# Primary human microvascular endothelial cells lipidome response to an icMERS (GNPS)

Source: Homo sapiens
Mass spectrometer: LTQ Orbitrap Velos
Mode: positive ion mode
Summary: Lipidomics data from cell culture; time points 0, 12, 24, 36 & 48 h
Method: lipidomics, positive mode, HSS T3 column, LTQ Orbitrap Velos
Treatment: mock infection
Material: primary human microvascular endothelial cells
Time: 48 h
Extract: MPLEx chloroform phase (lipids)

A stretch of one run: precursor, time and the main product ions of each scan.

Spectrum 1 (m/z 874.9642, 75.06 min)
562.6674 (5), 575.5779 (7), 577.6539 (4), 578.7551 (5), 590.7423 (7), 618.6999 (6), 777.0221 (4), 840.0541 (8), 856.3871 (12), 857.1732 (50), 858.0215 (100)

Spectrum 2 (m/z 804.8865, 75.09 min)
272.2941 (4), 282.3147 (4), 296.3303 (11), 300.3251 (44), 301.3283 (6), 328.3564 (3), 786.8765 (4), 787.8804 (2), 804.8869 (100)

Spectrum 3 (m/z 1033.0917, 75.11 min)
95.0845 (69), 109.1008 (37), 115.0748 (67), 121.1011 (41), 169.9638 (27), 173.0954 (40), 202.1208 (33), 204.1004 (100), 220.1324 (44), 490.2574 (31), 496.0536 (29), 496.8416 (32), 524.9435 (32), 650.0815 (39), 652.5443 (33), 898.6150 (28), 976.8491 (37), 1015.0157 (48)

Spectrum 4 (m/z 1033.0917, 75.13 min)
704.9141 (10), 731.8911 (13), 732.9384 (13), 733.8730 (8), 908.2017 (12), 945.1624 (18), 950.2107 (11), 968.2720 (28), 970.2148 (20), 977.0701 (19), 978.1108 (14), 980.1797 (27), 984.1801 (12), 997.2064 (10), 998.3137 (35), 1000.1281 (20), 1015.1865 (100), 1016.2642 (58)

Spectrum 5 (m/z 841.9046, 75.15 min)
463.5478 (7), 517.6915 (9), 519.6674 (8), 561.7377 (8), 603.6780 (8), 631.8451 (10), 645.7889 (7), 659.7367 (9), 673.8254 (7), 687.8276 (10), 715.7994 (11), 729.8256 (10), 757.8962 (10), 771.9123 (9), 785.8785 (7), 813.0584 (9), 815.0416 (8), 823.9535 (100)

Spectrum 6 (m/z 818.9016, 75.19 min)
356.4055 (7), 801.0999 (25), 801.9596 (100)

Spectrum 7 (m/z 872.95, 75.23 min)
575.6246 (6), 687.7547 (5), 774.8668 (14), 837.0283 (7), 838.0064 (11), 854.9323 (57), 855.9354 (100)

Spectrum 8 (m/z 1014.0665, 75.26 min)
954.2093 (7), 958.0941 (10), 960.1638 (5), 978.1235 (11), 979.0446 (12), 980.1295 (5), 982.0886 (5), 986.1852 (6), 996.0840 (100), 997.0195 (24)

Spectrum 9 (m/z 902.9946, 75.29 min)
603.5256 (16), 884.1640 (10), 885.2313 (37), 886.0359 (100)

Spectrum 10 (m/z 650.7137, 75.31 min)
282.3135 (8), 300.3240 (12), 328.3899 (100), 338.3961 (6), 370.4413 (25), 408.4933 (5), 412.4686 (39), 454.4981 (28), 496.5529 (21), 594.6873 (8)

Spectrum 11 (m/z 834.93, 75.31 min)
95.0835 (4), 184.0726 (100), 185.0755 (15), 268.2990 (25), 286.3103 (9), 296.3317 (5), 328.3566 (10), 329.8035 (6), 338.3795 (9), 342.3694 (12), 356.3883 (20), 501.7733 (5), 535.5474 (7), 576.6389 (9), 662.7139 (20), 680.7264 (7), 694.4011 (5), 812.4000 (5)

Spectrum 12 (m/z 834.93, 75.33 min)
184.0910 (11), 185.1564 (4), 268.2995 (7), 356.3796 (12), 474.4268 (6), 535.7097 (6), 563.6553 (13), 576.7929 (5), 596.7365 (4), 623.6740 (4), 638.7793 (13), 680.7958 (100), 745.0042 (8), 803.0057 (7), 816.9293 (59), 818.0339 (66)

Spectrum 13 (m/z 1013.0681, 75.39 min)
745.0016 (4), 953.1324 (5), 955.2598 (5), 957.1542 (18), 967.1760 (9), 971.2287 (5), 977.2467 (9), 978.2644 (13), 981.2932 (8), 995.2167 (100), 996.2902 (24)

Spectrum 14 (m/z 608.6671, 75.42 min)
282.3145 (15), 296.3300 (4), 310.3462 (1), 338.3770 (1), 352.3924 (4), 356.3872 (1), 454.4968 (1), 520.5793 (6), 538.5902 (1), 590.6578 (4), 591.6644 (1), 608.6681 (100)

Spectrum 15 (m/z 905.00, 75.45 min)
603.6945 (5), 605.6429 (10), 886.9290 (18), 887.9995 (100)

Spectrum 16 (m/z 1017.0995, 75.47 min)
259.2295 (5), 606.6854 (6), 663.5945 (5), 715.8256 (5), 717.9377 (10), 877.0857 (6), 941.2969 (8), 945.1014 (5), 961.0898 (9), 961.9725 (8), 964.2286 (30), 980.1151 (8), 981.1608 (7), 982.1631 (65), 983.3345 (6), 985.2225 (7), 999.1961 (79), 1000.2336 (100)

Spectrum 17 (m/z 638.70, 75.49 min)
358.4427 (100), 619.8083 (10), 620.7909 (11)

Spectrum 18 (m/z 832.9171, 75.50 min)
184.0727 (55), 272.2939 (6), 296.3291 (3), 300.3251 (16), 328.3548 (6), 356.3876 (10), 814.9053 (5), 832.9219 (100)

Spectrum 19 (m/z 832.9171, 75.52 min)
184.1383 (12), 786.9849 (10), 815.0375 (50), 815.9839 (100)

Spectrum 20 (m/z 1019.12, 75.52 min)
105.0078 (38), 118.0512 (38), 135.0795 (57), 439.1488 (48), 503.0476 (44), 525.1118 (40), 657.1890 (42), 845.8354 (44), 906.9561 (46), 963.8743 (100), 1001.0474 (67)

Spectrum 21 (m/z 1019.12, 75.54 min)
605.6442 (8), 717.8653 (8), 719.8676 (9), 745.8822 (8), 964.0155 (12), 983.0674 (9), 984.1640 (10), 1001.2022 (100), 1002.2732 (7)

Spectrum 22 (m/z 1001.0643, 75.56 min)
927.2136 (8), 948.2108 (13), 965.3444 (8), 966.1564 (100), 983.2334 (24), 984.1738 (26)

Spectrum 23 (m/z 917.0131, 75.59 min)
819.0728 (8), 882.2239 (16), 899.0472 (39), 900.0754 (100)

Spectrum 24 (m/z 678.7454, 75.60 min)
272.2937 (100), 282.3142 (10), 300.3248 (78), 310.3455 (23), 338.3765 (12), 340.3924 (6), 352.3922 (9), 356.3872 (17), 366.4080 (4), 660.7349 (5), 678.7457 (86)

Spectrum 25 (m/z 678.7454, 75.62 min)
272.2835 (100), 300.3221 (70), 310.3324 (11), 338.3505 (9), 340.3977 (7), 356.3736 (13), 548.6241 (4), 590.6718 (4), 660.8520 (7), 661.7095 (7)

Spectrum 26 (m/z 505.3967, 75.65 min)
95.0842 (100), 127.0835 (84), 307.1635 (71), 346.7759 (65), 409.4686 (75), 432.4146 (92), 450.1812 (75)

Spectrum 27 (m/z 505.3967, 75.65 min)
151.0861 (11), 165.2088 (6), 177.1831 (9), 191.2212 (7), 351.3971 (8), 362.4104 (6), 365.1937 (20), 392.2884 (7), 393.4482 (16), 429.4425 (7), 445.2625 (23), 448.3820 (8), 459.4715 (9), 469.3378 (6), 478.9944 (10), 487.4983 (100), 488.5225 (24), 497.0974 (13)

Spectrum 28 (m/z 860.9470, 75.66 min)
184.0725 (100), 185.0777 (4), 282.3163 (4), 300.3246 (20), 338.3785 (7), 356.3867 (28), 814.9165 (7), 842.9547 (5), 860.9526 (61)

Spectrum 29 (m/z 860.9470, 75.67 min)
356.3040 (8), 814.9750 (5), 842.8890 (17), 843.9443 (100)

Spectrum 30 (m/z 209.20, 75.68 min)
149.0591 (100), 167.0721 (47), 191.0414 (78)

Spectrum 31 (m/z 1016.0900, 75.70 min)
646.8026 (5), 688.7640 (5), 691.8010 (4), 716.8433 (5), 903.2201 (7), 942.2377 (7), 956.1493 (6), 960.1235 (10), 980.0907 (6), 981.1597 (43), 998.1218 (49), 999.2090 (100)

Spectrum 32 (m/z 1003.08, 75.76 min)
97.0826 (73), 163.9243 (76), 184.1157 (76), 190.0951 (75), 309.1301 (85), 374.7742 (86), 472.3145 (81), 589.2739 (79), 643.1456 (80), 949.0336 (94), 993.6946 (100)

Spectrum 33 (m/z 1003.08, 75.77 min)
891.0918 (4), 929.1800 (6), 947.1747 (5), 950.1785 (9), 967.3470 (8), 968.1868 (78), 985.2069 (29), 986.2555 (100)

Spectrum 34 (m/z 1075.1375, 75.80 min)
773.7216 (15), 801.9145 (11), 950.2151 (11), 987.0800 (16), 990.2067 (17), 992.1182 (13), 997.9273 (37), 1004.1639 (25), 1010.1517 (31), 1011.5000 (20), 1012.2516 (21), 1019.1510 (22), 1022.2583 (36), 1027.9600 (50), 1039.2335 (18), 1040.2056 (41), 1057.1982 (100), 1058.1327 (37)

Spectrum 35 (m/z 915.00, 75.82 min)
578.7615 (6), 816.8725 (18), 879.9875 (19), 885.1453 (5), 886.0731 (4), 896.9398 (44), 898.0074 (100)

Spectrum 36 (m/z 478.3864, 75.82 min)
99.0350 (8), 102.1272 (47), 103.1305 (8), 167.9929 (100), 203.7811 (8), 204.9723 (8), 254.3009 (8), 274.0823 (8), 276.3346 (8), 304.9006 (8), 320.0028 (7), 360.8375 (26), 419.8495 (18)

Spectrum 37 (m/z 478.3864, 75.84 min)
102.1325 (11), 157.1840 (8), 163.2045 (7), 168.0441 (11), 182.1656 (7), 240.1709 (7), 279.2955 (8), 320.7350 (6), 348.2227 (6), 402.4034 (17), 419.2439 (8), 420.4386 (6), 421.3849 (7), 433.2509 (5), 443.2697 (9), 460.2386 (100), 461.2673 (91), 462.3163 (18)

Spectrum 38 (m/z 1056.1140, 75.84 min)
95.1250 (44), 109.1003 (53), 130.0867 (43), 147.0824 (35), 184.0723 (40), 200.9180 (30), 200.9267 (30), 235.0229 (33), 266.0494 (37), 283.3474 (30), 575.8780 (38), 680.1052 (38), 730.3438 (38), 983.1431 (38), 1039.1110 (100)

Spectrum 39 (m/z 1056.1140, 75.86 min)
702.9169 (7), 730.9655 (7), 760.8180 (8), 788.8928 (13), 803.3089 (7), 804.5347 (5), 983.3972 (5), 997.1190 (9), 998.2159 (5), 999.2143 (14), 1001.1673 (14), 1004.1996 (8), 1021.2392 (20), 1022.1940 (40), 1023.1893 (8), 1025.1903 (10), 1039.1228 (100), 1040.2223 (52)

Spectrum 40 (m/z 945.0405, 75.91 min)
926.0510 (7), 927.1553 (31), 928.0492 (100), 945.0457 (35)

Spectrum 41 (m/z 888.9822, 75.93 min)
589.4903 (5), 829.0641 (5), 857.0363 (5), 870.9308 (41), 871.9716 (100)

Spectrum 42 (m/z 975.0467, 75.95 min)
201.1358 (8), 300.3206 (5), 939.8724 (4), 957.0350 (13), 958.1007 (100)

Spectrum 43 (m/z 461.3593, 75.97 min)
99.1105 (46), 141.1453 (76), 149.1327 (10), 155.0905 (63), 288.3282 (8), 289.1714 (100), 302.3316 (10), 303.2676 (88), 307.2099 (39), 321.2945 (31), 443.4438 (10), 444.4142 (7)

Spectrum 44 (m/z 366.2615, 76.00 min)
198.2202 (14), 264.2234 (9), 269.1627 (4), 279.1526 (4), 287.1425 (4), 307.0680 (6), 309.0648 (100), 311.2022 (7), 320.3358 (5), 321.2896 (5), 322.3239 (38), 324.2677 (13), 335.3177 (5), 339.3691 (10), 340.1656 (29), 348.2830 (52), 349.4005 (21), 357.4118 (12)

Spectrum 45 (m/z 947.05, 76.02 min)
356.3483 (10), 884.1539 (4), 928.4307 (15), 929.3434 (40), 930.1207 (100)

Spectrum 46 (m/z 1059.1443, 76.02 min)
121.1462 (18), 143.9265 (20), 217.1212 (100), 218.1251 (24), 398.8635 (18), 469.3868 (20), 524.5287 (18), 549.2012 (19), 573.8558 (19), 599.9124 (24), 621.5092 (20), 643.3974 (19), 656.6541 (25), 694.6185 (18), 740.5356 (18), 764.0377 (19), 807.4753 (24), 1041.1494 (50)

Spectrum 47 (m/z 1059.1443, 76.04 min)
367.2982 (3), 757.9059 (3), 806.6281 (3), 817.6423 (2), 963.1431 (2), 983.1987 (3), 996.1041 (2), 1001.0623 (4), 1003.2167 (4), 1003.8810 (5), 1006.1232 (27), 1011.1894 (2), 1015.5580 (3), 1024.0994 (51), 1025.2974 (4), 1041.1663 (42), 1042.2268 (57), 1059.1437 (100)

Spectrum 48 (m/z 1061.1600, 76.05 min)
109.1006 (100), 172.8948 (65), 182.1427 (62), 191.2387 (65), 239.2130 (64), 248.9207 (53), 335.6522 (70), 407.1899 (55), 429.5010 (62), 458.7166 (67), 465.4741 (63), 507.4588 (60), 540.7266 (59), 983.7640 (75), 1043.1093 (79)

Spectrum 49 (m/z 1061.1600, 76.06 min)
1006.0115 (7), 1025.2236 (11), 1026.1985 (9), 1043.2228 (100), 1044.2528 (5)

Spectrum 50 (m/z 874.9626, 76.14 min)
575.5535 (8), 577.6537 (5), 601.6815 (4), 857.0168 (42), 858.0175 (100)

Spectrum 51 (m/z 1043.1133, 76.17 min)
969.1060 (9), 990.0851 (14), 1008.0864 (100), 1025.2056 (17), 1026.1682 (24)

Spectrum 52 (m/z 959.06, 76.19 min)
924.1725 (17), 940.2495 (9), 941.2737 (51), 942.1035 (100)

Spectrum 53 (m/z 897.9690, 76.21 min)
491.5656 (7), 519.6771 (7), 601.7729 (11), 603.7846 (8), 629.7247 (8), 630.9206 (9), 645.7721 (12), 687.8518 (8), 715.9970 (8), 757.8670 (7), 772.0614 (7), 786.0063 (8), 800.0172 (7), 828.0722 (9), 842.0834 (8), 871.0969 (42), 880.0295 (100), 881.0443 (10)

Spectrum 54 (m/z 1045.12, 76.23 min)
971.1758 (7), 992.3287 (17), 1010.1301 (100), 1010.8187 (4), 1027.2231 (15), 1028.2103 (78)

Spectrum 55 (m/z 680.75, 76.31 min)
356.3873 (46), 357.3903 (100), 358.3934 (50)

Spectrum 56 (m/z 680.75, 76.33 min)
356.4105 (49), 357.3963 (100), 358.3608 (53)

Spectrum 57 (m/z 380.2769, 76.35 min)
125.9878 (5), 137.1044 (9), 199.2545 (6), 268.1745 (8), 270.3346 (6), 279.3086 (6), 280.1295 (5), 281.2119 (12), 301.0576 (5), 320.2887 (11), 320.9591 (6), 324.3969 (24), 334.2851 (9), 338.0887 (5), 362.2788 (100), 363.2324 (29), 363.9127 (4)

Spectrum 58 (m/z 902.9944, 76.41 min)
590.7327 (7), 603.5408 (10), 646.7915 (5), 885.1081 (34), 886.0115 (100)

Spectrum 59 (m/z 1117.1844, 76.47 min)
1001.5135 (9), 1010.3141 (8), 1026.2401 (9), 1029.5859 (9), 1034.2911 (18), 1046.4001 (10), 1048.3392 (8), 1050.2915 (9), 1052.2930 (27), 1054.2898 (24), 1061.0347 (14), 1064.2985 (31), 1081.4502 (26), 1082.3777 (29), 1091.4152 (10), 1098.5970 (11), 1099.3866 (100), 1100.3851 (13)

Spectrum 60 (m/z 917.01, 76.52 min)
898.2898 (5), 899.2404 (37), 900.1224 (100)

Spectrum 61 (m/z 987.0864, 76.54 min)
140.0665 (6), 181.9528 (5), 190.8585 (5), 207.2508 (6), 253.8405 (6), 288.0870 (6), 375.3558 (6), 386.7664 (5), 390.4094 (6), 401.3717 (6), 643.4324 (6), 656.6838 (8), 746.7274 (7), 845.6508 (7), 850.1663 (6), 983.7151 (7), 987.0833 (100)

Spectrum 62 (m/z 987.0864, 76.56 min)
659.7094 (6), 687.7595 (8), 929.0343 (6), 941.0178 (5), 952.0080 (8), 968.3453 (8), 969.2623 (58), 970.0969 (100)

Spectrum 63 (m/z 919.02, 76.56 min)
90.0849 (38), 103.9527 (43), 291.7783 (40), 338.3783 (100), 356.3879 (68), 376.4598 (41), 656.6893 (61), 685.3269 (42), 858.9008 (51), 867.0165 (45), 872.9518 (85), 900.0095 (76)

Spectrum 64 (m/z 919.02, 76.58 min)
562.7976 (6), 563.7001 (4), 590.7855 (7), 606.6435 (4), 619.7676 (5), 647.0951 (4), 680.8879 (8), 817.0222 (4), 843.1325 (5), 846.1584 (4), 873.1602 (12), 883.2194 (5), 900.9673 (43), 902.1639 (100)

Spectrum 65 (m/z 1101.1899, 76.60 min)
687.9449 (7), 689.8880 (9), 715.7468 (8), 717.4741 (8), 801.8872 (11), 849.1331 (9), 1025.2275 (5), 1038.0568 (7), 1041.6666 (5), 1042.8925 (6), 1045.0745 (11), 1046.1189 (13), 1048.3009 (27), 1065.2727 (12), 1066.2174 (93), 1067.2850 (9), 1083.2072 (79), 1084.1925 (100)

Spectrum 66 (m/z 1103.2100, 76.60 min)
123.1171 (80), 135.9266 (69), 368.3436 (73), 472.2685 (77), 510.1628 (69), 529.3344 (100), 605.4805 (77), 751.7379 (76), 782.0482 (76), 792.2651 (82), 844.1378 (74), 1085.1394 (83)

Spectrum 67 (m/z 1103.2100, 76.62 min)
1067.3275 (9), 1068.2472 (8), 1084.3319 (5), 1085.2970 (100), 1086.3424 (5)

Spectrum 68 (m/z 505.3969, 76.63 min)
126.0870 (87), 264.8454 (91), 334.2849 (91), 371.2718 (99), 479.7372 (100), 503.0288 (88)

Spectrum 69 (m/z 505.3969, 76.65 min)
123.0367 (7), 235.2751 (11), 236.8151 (8), 263.1776 (6), 296.8449 (8), 313.1675 (7), 351.3842 (6), 393.3485 (8), 416.9719 (7), 447.2604 (7), 469.5086 (8), 477.3896 (5), 478.5511 (14), 486.6862 (17), 487.5467 (100), 488.4055 (36), 489.3757 (8), 497.0567 (27)

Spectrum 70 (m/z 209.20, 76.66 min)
149.0446 (100), 167.0620 (50), 189.9999 (5), 191.0453 (86)

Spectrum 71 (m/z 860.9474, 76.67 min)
184.0728 (2), 282.3145 (3), 296.3302 (7), 300.3250 (31), 301.3282 (3), 328.3562 (2), 338.3769 (2), 352.3926 (4), 356.3876 (17), 357.3905 (2), 842.9393 (4), 843.9420 (2), 860.9481 (100)

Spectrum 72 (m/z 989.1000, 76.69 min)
159.0888 (52), 171.1120 (74), 203.1394 (80), 235.8372 (53), 245.7581 (64), 468.3940 (52), 567.7911 (64), 574.6190 (100), 589.9379 (61), 593.7032 (59), 673.8002 (63), 741.8768 (54), 882.3488 (65), 890.9244 (89)

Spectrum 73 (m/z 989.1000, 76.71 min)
356.4075 (2), 371.7069 (1), 518.6013 (2), 574.7434 (4), 633.1004 (1), 633.9594 (1), 689.7634 (2), 715.6390 (1), 892.0629 (2), 928.9810 (1), 969.8967 (1), 971.1747 (7), 972.0870 (27), 989.1133 (100)

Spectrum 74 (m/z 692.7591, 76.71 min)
338.3767 (3), 352.3922 (29), 353.3951 (1), 356.3871 (9), 366.4078 (2), 370.4024 (2), 380.4230 (28), 384.4184 (3), 674.7498 (21), 675.7563 (2), 692.7610 (100)
